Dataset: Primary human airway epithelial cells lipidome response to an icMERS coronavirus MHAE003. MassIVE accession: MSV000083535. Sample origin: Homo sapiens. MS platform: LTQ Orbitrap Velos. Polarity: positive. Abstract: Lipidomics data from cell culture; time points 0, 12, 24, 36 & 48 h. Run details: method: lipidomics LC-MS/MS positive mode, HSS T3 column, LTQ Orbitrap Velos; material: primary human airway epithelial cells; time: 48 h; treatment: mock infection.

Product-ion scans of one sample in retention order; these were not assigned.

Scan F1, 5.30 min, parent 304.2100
220.1075[100] / 182.1175[53] / 113.0601[17] / 127.0752[13] / 286.1794[12] / 95.0853[10] / 248.0990[9] / 97.0637[8] / 140.8284[8] / 286.1426[8] / 221.8385[8] / 108.9739[7] / 221.0909[7] / 118.9979[7] / 187.9389[7] / 204.8284[7] / 214.2171[6]

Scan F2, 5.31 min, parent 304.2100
287.2694[100] / 259.3023[66] / 241.2118[29] / 269.3361[26] / 258.1562[23] / 113.0963[13] / 272.3182[13] / 127.1390[12] / 185.2009[11] / 230.2458[11] / 245.3082[9] / 183.2007[9] / 141.1581[8] / 167.1938[8] / 123.1293[8] / 221.0112[8] / 206.2459[8] / 128.8346[6] / 248.1636[6] / 223.8773[5] / 227.2319[5] / 204.2374[5] / 196.2299[4] / 207.2020[4] / 136.9896[4] / 205.2494[4] / 153.1387[4]

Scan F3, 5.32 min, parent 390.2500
327.3547[100] / 373.3819[46] / 355.4193[32] / 169.2148[20] / 209.2344[16] / 227.2686[14] / 330.3763[12] / 123.1387[11] / 111.1200[10] / 326.4008[10] / 267.3146[9] / 311.3546[9] / 141.1053[9] / 167.1703[9] / 328.1789[8] / 151.1956[7] / 127.0715[7] / 269.2095[7] / 109.1481[7] / 189.0906[6] / 239.2905[6] / 125.0384[5] / 153.1733[5] / 313.3813[5] / 143.1078[5] / 287.3368[4] / 314.3285[4] / 213.1861[4]

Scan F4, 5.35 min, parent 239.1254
221.1971[100] / 163.1189[44] / 181.1506[33] / 203.2217[22] / 179.1565[21] / 193.1802[12] / 123.1106[11] / 221.8979[10] / 209.1958[8] / 113.0681[7] / 97.0625[7] / 139.1077[7] / 197.1746[6] / 207.1596[6] / 164.0637[6] / 182.1610[5] / 140.1460[5] / 165.1773[4] / 155.1210[3] / 183.2161[2] / 153.1530[2] / 143.1589[2]

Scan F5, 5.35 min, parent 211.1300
193.1792[100] / 147.1469[20] / 149.1458[12] / 151.1674[12] / 175.1209[12] / 139.0931[7] / 169.2165[7] / 137.1023[6] / 194.2288[5] / 109.1094[5] / 123.0454[3] / 138.1347[2] / 147.8263[2]

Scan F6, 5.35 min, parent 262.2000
149.0597[100] / 244.1438[85] / 150.0634[80] / 234.1565[72] / 140.1433[61] / 141.1476[49] / 120.1018[42] / 153.9792[32]

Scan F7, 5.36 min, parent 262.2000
244.3100[100] / 141.1198[11] / 115.0515[11] / 127.1595[8] / 202.2549[8] / 233.2760[7] / 126.1413[7] / 246.1004[7] / 203.0213[5] / 207.0078[5] / 123.0772[4] / 235.0354[4] / 191.9791[3] / 204.2576[3] / 108.0550[3]

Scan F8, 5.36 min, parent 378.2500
97.0650[100] / 113.0592[92] / 123.1167[89] / 123.0807[62] / 125.0961[61] / 111.0808[59] / 101.0598[54] / 345.8034[53] / 131.0699[52] / 99.0802[50] / 183.1350[50] / 149.0323[49] / 335.2285[48] / 98.0423[48] / 243.1371[46] / 210.9712[45] / 327.3241[43] / 100.0346[39]

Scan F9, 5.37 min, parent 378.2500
333.2322[100] / 360.3391[86] / 99.1153[48] / 361.2994[43] / 123.1638[28] / 315.3169[27] / 343.3970[19] / 183.2056[18] / 157.1898[17] / 265.3136[13] / 127.1477[13] / 141.1177[13] / 297.3137[12] / 165.2053[12] / 155.1411[11] / 281.1922[9] / 271.2629[8] / 195.1920[8] / 137.1236[8] / 215.2494[8] / 150.9832[7] / 333.8349[7] / 304.2609[7] / 109.1118[7] / 346.4117[6] / 95.1160[6] / 143.0880[5] / 301.3125[5]

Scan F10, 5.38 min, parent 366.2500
348.3181[100] / 321.2450[64] / 303.3297[41] / 320.2872[20] / 349.3662[19] / 278.2612[18] / 334.3839[15] / 97.0740[14] / 285.1718[13] / 141.1263[12] / 269.3331[10] / 308.2954[10] / 115.1173[9] / 321.9489[8] / 113.1344[8] / 288.2794[7] / 131.1235[7] / 347.1725[7] / 123.1424[7] / 229.2299[6] / 307.2575[6] / 137.1587[6] / 101.1040[6] / 99.1145[6] / 139.1017[6] / 209.1241[6] / 268.6985[6] / 331.2971[6]

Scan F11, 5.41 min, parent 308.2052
290.1748[100] / 99.0913[25] / 144.1790[13] / 113.0596[13] / 227.0372[12] / 215.8899[12] / 276.0226[11] / 138.0976[10] / 102.9172[10]

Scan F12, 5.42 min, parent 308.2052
290.2933[100] / 291.2553[19] / 276.2626[15] / 250.2609[15] / 272.2358[13] / 280.2190[12] / 262.1313[9] / 168.1792[9] / 224.2075[9] / 248.3058[8] / 264.3211[7] / 220.1302[7] / 195.1799[6] / 249.2317[6] / 180.2328[6] / 263.1553[6] / 101.1296[5] / 155.0885[5] / 138.1125[5] / 156.1902[5] / 197.1253[4] / 226.2452[4] / 237.2598[4] / 99.0381[4] / 210.2050[3] / 170.1198[3] / 281.1730[3] / 188.1841[3]

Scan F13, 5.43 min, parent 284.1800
120.0524[100] / 119.0492[63] / 249.1482[32] / 222.9689[29] / 111.0441[25] / 160.9767[23] / 167.1068[22] / 249.1122[21] / 269.1851[18] / 221.1170[18] / 123.0809[14] / 239.1278[13] / 124.9992[13] / 140.1069[12] / 267.1223[12] / 252.1650[10] / 101.1002[8] / 226.1423[8] / 266.1814[8] / 100.9276[8] / 107.0857[8] / 146.8575[7] / 113.0599[7] / 272.9905[7]

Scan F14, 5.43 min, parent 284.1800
267.2824[100] / 266.3094[80] / 239.2724[27] / 223.2103[5] / 120.1406[4] / 147.1942[4] / 183.1888[4] / 137.1314[3] / 119.0616[3] / 112.0086[2] / 171.2222[2] / 189.2144[2] / 152.1789[2]

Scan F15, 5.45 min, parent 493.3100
435.3357[100] / 475.4561[76] / 461.5447[47] / 380.4295[39] / 417.2755[33] / 433.5327[27] / 447.5242[18] / 285.2806[14] / 458.5465[13] / 399.4532[13] / 301.3160[13] / 329.3492[11] / 365.2440[11] / 405.4201[11] / 359.4424[11] / 459.7538[11] / 448.5417[11] / 412.4309[10] / 476.4326[10] / 269.3315[10] / 287.2655[10] / 460.5359[10] / 363.4035[9] / 139.0483[9] / 457.4763[9] / 396.2279[8] / 324.2958[7] / 429.5012[7]

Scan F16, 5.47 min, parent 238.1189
180.2079[100] / 220.2045[96] / 166.1986[49] / 219.2315[40] / 178.2135[33] / 139.0703[26] / 192.2417[19] / 221.2650[10] / 182.2043[8] / 196.2307[7] / 177.2212[7] / 195.1411[6] / 140.0403[6] / 206.1819[4] / 123.1432[3] / 155.1964[3] / 193.2356[3] / 169.2175[2] / 197.1696[2] / 149.1195[2]

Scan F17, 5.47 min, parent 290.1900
169.0858[100] / 113.0598[55] / 272.1602[46] / 227.1272[44] / 99.0806[30] / 97.0649[29] / 127.0748[29] / 115.0756[29] / 172.1145[22] / 269.8928[20] / 260.8175[19] / 261.1794[19] / 115.8463[18] / 138.1176[15]

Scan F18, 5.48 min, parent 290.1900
273.2120[100] / 272.2941[59] / 255.1881[14] / 99.1363[13] / 245.2851[11] / 227.1580[9] / 113.1132[7] / 197.1416[6] / 127.0752[6] / 185.1967[6] / 258.2271[5] / 167.2028[5] / 227.8544[4] / 229.2456[4] / 213.2406[4] / 271.3134[4] / 125.1611[3] / 168.1939[3] / 171.1262[3] / 204.1848[3] / 241.2261[3] / 181.0161[3] / 237.2935[3] / 202.1188[3] / 247.2338[3] / 205.1436[2] / 97.0934[2] / 274.0860[2]

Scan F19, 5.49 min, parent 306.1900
288.3424[100] / 289.2094[53] / 243.2876[39] / 113.0988[34] / 260.0101[25] / 246.2070[22] / 274.1595[19] / 276.0678[17] / 247.2561[14] / 192.1519[14] / 245.1987[11] / 244.1969[11] / 177.0511[11] / 270.3008[10] / 271.3221[10] / 155.1312[10] / 187.9856[9] / 203.1041[8] / 211.9023[7] / 139.1808[7] / 164.1244[7] / 234.2002[7] / 123.1662[6] / 174.1278[6] / 242.2842[6] / 281.1291[6] / 255.2314[5] / 124.9331[5]

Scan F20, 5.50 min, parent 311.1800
293.2256[100] / 253.2000[19] / 237.2983[18] / 275.3140[16] / 279.2590[14] / 122.9712[14] / 265.2950[12] / 109.1312[8] / 197.1818[8] / 183.2040[8] / 210.2184[8] / 153.1793[8] / 165.0815[7] / 235.2313[7] / 185.1503[6] / 193.2432[6] / 255.2096[6] / 140.1532[6] / 149.1810[5] / 233.2313[5] / 209.1689[4] / 113.1448[4] / 254.0106[4] / 111.0966[4] / 163.2092[4] / 261.2025[3] / 138.1679[3] / 177.2144[3]

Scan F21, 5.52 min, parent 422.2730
377.4202[100] / 404.4128[27] / 376.3822[22] / 359.2726[16] / 405.4264[9] / 113.1145[8] / 125.0567[7] / 390.4474[5] / 97.1317[5] / 153.1048[4] / 320.2926[3] / 171.1420[3] / 364.6570[3] / 343.3934[3] / 378.2692[3] / 387.4782[2] / 141.1269[2] / 325.3900[2]

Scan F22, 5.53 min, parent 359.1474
251.2118[100] / 267.2487[53] / 341.3358[51] / 249.2545[39] / 127.0776[30] / 91.1119[22] / 145.0649[16] / 97.1055[12] / 251.9604[9] / 219.1731[9] / 231.1978[5] / 105.1240[5] / 201.1281[5] / 109.0771[4] / 195.0143[3] / 342.4078[3] / 327.3255[2] / 123.1511[2] / 296.3337[2] / 85.0866[2] / 270.2958[2]

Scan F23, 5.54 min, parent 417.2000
399.3317[100] / 371.3590[62] / 353.3601[54] / 370.4029[45] / 329.2764[43] / 372.3195[40] / 385.3747[28] / 354.3767[26] / 400.3713[22] / 343.2607[20] / 255.1663[20] / 398.3319[20] / 381.2173[20] / 369.3807[19] / 408.8526[17] / 265.3069[17] / 359.3132[16] / 123.1030[12] / 311.2714[12] / 281.1963[12] / 269.2746[11] / 138.9883[11] / 197.1569[11] / 347.3228[11] / 287.2178[11] / 285.2381[10] / 213.1467[10] / 336.3460[9]

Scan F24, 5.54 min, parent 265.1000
247.2082[100] / 149.1178[61] / 219.2400[10] / 229.2502[9] / 207.2091[8] / 248.1680[8] / 223.2533[8] / 205.2325[8] / 119.1601[6] / 137.1683[6] / 139.9801[5] / 123.0730[5] / 129.1440[5] / 193.1575[3] / 208.1966[2] / 163.2112[2] / 177.1930[2]

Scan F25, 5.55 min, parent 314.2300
269.3129[100] / 297.3296[68] / 214.2265[58] / 251.2769[46] / 296.3333[43] / 169.1922[20] / 211.2065[19] / 182.2260[17] / 214.9070[17] / 279.2809[15] / 282.2791[8] / 268.3386[7] / 256.1990[7] / 157.1180[6] / 233.2364[5] / 170.1968[4] / 278.3255[4] / 209.2543[3] / 212.1235[3] / 131.0235[2] / 168.2024[2]

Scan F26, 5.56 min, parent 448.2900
385.3144[100] / 431.3535[94] / 430.3470[88] / 403.4572[60] / 367.3953[49] / 123.1166[43] / 413.2077[18] / 416.4244[18] / 325.3529[17] / 125.1697[15] / 388.3129[15] / 121.1368[14] / 229.0896[14] / 432.4202[14] / 171.1699[13] / 109.1347[13] / 309.3714[12] / 111.0895[11] / 371.3971[11] / 113.1055[11] / 99.1316[11] / 181.1632[11] / 345.3334[10] / 369.3952[10] / 101.1269[10] / 327.3667[10] / 343.2946[10] / 215.1756[9]

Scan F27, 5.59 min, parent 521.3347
485.5639[100] / 489.4794[11] / 503.5867[10] / 463.5194[6] / 445.4297[6] / 427.3965[4] / 123.1354[3] / 458.5419[3] / 504.5311[3] / 461.4385[2] / 502.8951[2] / 295.3055[2] / 215.1010[2]

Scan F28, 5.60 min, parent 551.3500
533.5032[100] / 495.4633[92] / 493.4003[69] / 519.4739[59] / 475.4471[55] / 439.3571[34] / 457.5352[33] / 477.4094[32] / 534.4767[25] / 285.2897[23] / 487.4545[23] / 123.1666[20] / 491.3778[19] / 269.2089[17] / 523.6486[16] / 507.5720[15] / 463.5153[15] / 542.9929[15] / 518.5570[15] / 405.4013[14] / 515.4142[14] / 271.2479[14] / 474.4506[13] / 359.3676[13] / 329.1628[12] / 516.6198[12] / 470.5566[12] / 343.3067[12]

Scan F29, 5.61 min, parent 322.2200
304.3506[100] / 277.2786[49] / 303.3497[31] / 276.3193[17] / 305.2596[15] / 290.3136[13] / 241.2740[10] / 280.2458[8] / 209.1898[7] / 247.8372[6] / 168.1064[6] / 287.3555[6] / 278.3428[6] / 239.2249[5]

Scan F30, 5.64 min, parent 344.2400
299.2513[100] / 281.3404[22] / 327.2368[18] / 326.2749[14] / 309.2827[6] / 300.1021[3] / 312.2408[3] / 253.2582[2] / 227.2855[2]

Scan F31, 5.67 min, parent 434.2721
389.4479[100] / 417.4964[71] / 371.3608[64] / 404.4515[60] / 416.4300[41] / 353.3076[39] / 390.3456[29] / 399.4318[29] / 313.3806[19] / 137.1147[19] / 346.2833[15] / 388.6938[15] / 155.2002[15] / 115.0604[14] / 357.3728[14] / 212.7951[13] / 153.1128[13] / 341.3783[13] / 181.0940[13] / 253.2645[12] / 139.1321[12] / 385.4061[11] / 221.2504[11] / 171.1686[11] / 183.1462[10] / 334.4075[9] / 211.2095[9] / 370.0046[9]

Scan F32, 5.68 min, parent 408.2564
390.4508[100] / 345.3309[71] / 363.4216[34] / 391.4517[23] / 334.4102[23] / 97.0945[21] / 376.3797[11] / 121.1048[10] / 137.1566[10] / 373.3791[7] / 348.3935[6] / 331.1296[6] / 220.8600[5] / 181.2346[5] / 344.3667[5] / 392.2550[5] / 179.0856[5] / 245.2408[5] / 351.3662[4] / 143.1355[4] / 99.9292[4] / 292.3130[4] / 322.3752[4]

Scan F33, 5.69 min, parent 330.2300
267.2285[100] / 285.2624[81] / 313.2800[64] / 312.2690[58] / 167.1528[27] / 249.2560[13] / 295.3414[12] / 298.2976[10] / 209.1971[9] / 227.2442[9] / 139.1841[7] / 268.1859[7] / 169.1629[7] / 123.1114[6] / 111.0872[6] / 270.2968[5] / 286.1951[5] / 253.3065[5] / 284.2231[4] / 153.1723[4] / 183.2358[3] / 283.2033[3] / 315.3638[3] / 241.1223[3] / 97.1172[3] / 242.1329[3] / 125.0782[2] / 165.1781[2]

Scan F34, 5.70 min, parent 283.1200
265.3298[100] / 119.0599[18] / 247.2663[11] / 237.1980[9] / 264.7209[8] / 111.0890[7] / 147.0984[7] / 137.1689[6] / 129.1338[6] / 225.2747[6] / 266.3292[6] / 251.2941[4] / 139.1823[4] / 229.2125[3] / 169.2092[2] / 183.1820[2]

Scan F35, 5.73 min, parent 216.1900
181.2142[100] / 163.1329[26] / 181.9484[14] / 188.1692[8] / 189.1683[7] / 143.1039[5] / 160.2007[3]

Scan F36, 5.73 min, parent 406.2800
361.2728[100] / 304.2899[86] / 343.3377[54] / 388.3985[48] / 360.1997[26] / 389.3158[15] / 157.1405[12] / 99.0928[12] / 332.4042[11] / 325.3749[11] / 97.0943[10] / 318.2795[10] / 220.2697[9] / 113.0592[9] / 216.2595[8] / 305.0879[8] / 111.1385[7] / 155.1105[6] / 255.1896[6] / 303.3589[5] / 243.3058[5] / 109.1337[4] / 371.3207[4] / 293.3378[4] / 169.1150[4] / 327.4035[4] / 387.6807[4] / 171.1366[4]

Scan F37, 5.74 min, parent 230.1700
107.0491[100] / 124.0755[52] / 195.1379[28] / 213.1135[26] / 213.0901[21] / 202.0851[15] / 198.1492[9] / 132.1023[9] / 202.1313[7] / 136.0469[6] / 114.0918[6] / 177.1289[6] / 212.1597[6] / 172.1364[5] / 155.0507[4] / 168.1013[4]

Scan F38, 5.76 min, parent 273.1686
255.2116[100] / 256.1961[65] / 213.2429[29] / 227.2373[24] / 241.2578[21] / 171.1766[12] / 135.0969[11] / 185.2003[10] / 228.2714[9] / 151.1555[9] / 245.2712[8] / 229.2200[7] / 138.1563[6] / 231.2539[6] / 237.2666[6] / 217.2776[6] / 145.0432[5] / 189.2333[5] / 173.1604[5] / 167.2119[4] / 149.1747[4] / 223.2188[4] / 203.2539[4] / 112.9571[4] / 195.1494[3] / 199.2260[3] / 155.1515[3]

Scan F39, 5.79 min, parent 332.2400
169.1858[100] / 314.3525[44] / 287.2488[42] / 315.3075[37] / 258.2877[32] / 113.0139[30] / 151.1109[20] / 297.2568[8] / 300.3197[8] / 171.1950[5] / 141.1056[5] / 229.1425[4] / 125.1666[4] / 288.0534[4] / 139.0757[4] / 227.0744[4] / 197.2401[4] / 169.8929[3] / 268.2349[3] / 238.2709[3] / 237.2748[3] / 281.1852[3] / 187.1407[3] / 272.3138[3] / 313.3003[2] / 243.2421[2] / 107.1084[2] / 302.2907[2]

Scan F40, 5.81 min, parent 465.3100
447.4116[100] / 402.3211[49] / 420.3177[44] / 292.2801[22] / 407.4434[20] / 448.3219[17] / 433.3963[15] / 401.3962[14] / 405.4022[13] / 419.3417[8] / 259.3055[8] / 283.1428[7] / 429.5214[7] / 391.3863[6] / 172.9116[6] / 421.4285[5] / 239.2963[5] / 314.7094[4] / 179.1345[4] / 265.2816[4] / 409.4079[4] / 368.2946[4] / 337.3914[4] / 335.6854[4] / 176.2051[4] / 371.3915[4] / 139.0564[4] / 157.1470[4]

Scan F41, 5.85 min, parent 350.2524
334.2120[100] / 123.0805[13] / 293.1733[8] / 123.1165[6] / 139.0722[5] / 320.1994[5] / 181.0847[4] / 140.1440[4] / 163.1105[4] / 169.0341[3] / 99.0444[3] / 176.0968[3] / 225.2195[3]

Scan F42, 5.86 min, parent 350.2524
332.3217[100] / 276.3411[35] / 287.2036[32] / 333.3903[19] / 111.1229[12] / 101.1399[9] / 229.2591[7] / 157.1635[7] / 253.2342[7] / 290.2583[7] / 125.0534[7] / 183.1853[6] / 123.1186[6] / 315.3153[6] / 207.2563[5] / 271.1556[4] / 173.2143[4] / 335.2852[4] / 141.0693[4] / 169.1968[4] / 210.1544[4] / 234.2234[4] / 147.0727[3] / 178.1581[3] / 294.2938[3] / 298.2435[3] / 304.6891[3] / 219.2143[3]

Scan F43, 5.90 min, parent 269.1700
251.2339[100] / 254.2514[16] / 123.1122[16] / 209.1753[11] / 233.1880[10] / 223.2296[9] / 138.1283[4] / 237.1912[4] / 169.0916[3] / 211.2554[3] / 191.2285[3] / 213.1848[2] / 185.1214[2] / 236.1121[2]

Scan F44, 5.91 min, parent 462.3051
445.2875[100] / 399.3175[83] / 444.3461[71] / 171.2059[46] / 417.3080[46] / 381.4304[32] / 388.4139[22] / 365.3651[21] / 123.1320[19] / 427.3953[16] / 139.1638[12] / 332.3866[11] / 325.2152[11] / 167.2145[11] / 213.0988[10] / 385.4449[10] / 111.1350[10] / 251.3083[9] / 195.1578[9] / 99.0745[9] / 383.4108[9] / 113.0830[8] / 181.1384[8] / 211.1942[8] / 359.3440[8] / 169.1333[7] / 193.1870[7] / 426.4945[7]

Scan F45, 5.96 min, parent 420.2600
375.4025[100] / 402.4472[49] / 403.4772[34] / 374.6967[27] / 341.3190[23] / 385.4745[20] / 123.0601[14] / 339.3927[13] / 401.7959[9] / 361.6597[9] / 376.3529[8] / 343.4099[7] / 179.2222[6] / 257.2227[6] / 137.1561[5] / 324.7216[5] / 329.3600[5] / 269.2317[5] / 373.4010[5] / 386.4451[5]

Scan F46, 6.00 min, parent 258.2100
241.2874[100] / 240.3025[36] / 213.2335[14] / 222.2675[7] / 241.9940[7] / 216.1675[5] / 226.1750[5] / 230.2861[4] / 214.1770[4] / 229.2906[3] / 152.1037[3] / 212.2452[3] / 198.9781[3] / 200.1713[2]

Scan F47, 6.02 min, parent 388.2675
325.2478[100] / 343.2171[43] / 371.3170[35] / 370.4201[23] / 225.1903[10] / 285.3046[10] / 207.2637[10] / 123.1222[9] / 307.2621[9] / 353.2110[8] / 269.2373[7] / 137.0727[5] / 179.1640[5] / 141.1174[5] / 113.1099[4] / 291.3320[4] / 304.2492[4] / 139.1158[4] / 211.1414[4] / 165.1104[4] / 356.3811[4] / 267.3359[3] / 247.2963[3] / 185.1790[3] / 309.3437[3] / 271.2702[3] / 157.1528[3] / 369.7045[3]

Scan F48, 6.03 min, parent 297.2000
279.2997[100] / 265.2867[84] / 196.1741[23] / 181.2206[7] / 167.1628[6] / 169.2123[5] / 266.2542[4] / 123.0379[3] / 199.2095[3] / 221.1931[3] / 213.2102[3] / 240.2309[3] / 155.0735[2] / 281.8032[2] / 135.1268[2] / 177.1837[2]

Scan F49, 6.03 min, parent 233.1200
187.1116[100] / 233.1168[63] / 215.1064[51] / 149.0597[12] / 205.1221[11] / 111.0441[6] / 191.1064[4] / 215.1436[3] / 159.0804[3] / 135.0805[3] / 219.0653[3] / 191.1431[3] / 161.0962[3] / 187.0726[3] / 189.1274[2] / 175.0753[2] / 137.0961[2]

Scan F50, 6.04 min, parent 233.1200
187.2142[100] / 215.2409[54] / 205.2597[20] / 187.8201[11] / 216.1651[7] / 189.1204[4]

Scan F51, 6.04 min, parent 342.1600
325.2331[100] / 297.2844[30] / 324.3235[24] / 213.0362[18] / 307.3269[8] / 310.3618[7] / 91.1219[5] / 195.1022[4] / 271.3193[3] / 265.1967[3] / 296.2767[3] / 258.1940[3] / 323.1132[3] / 306.3762[2] / 282.2952[2] / 179.1361[2] / 220.1454[2] / 244.2812[2]
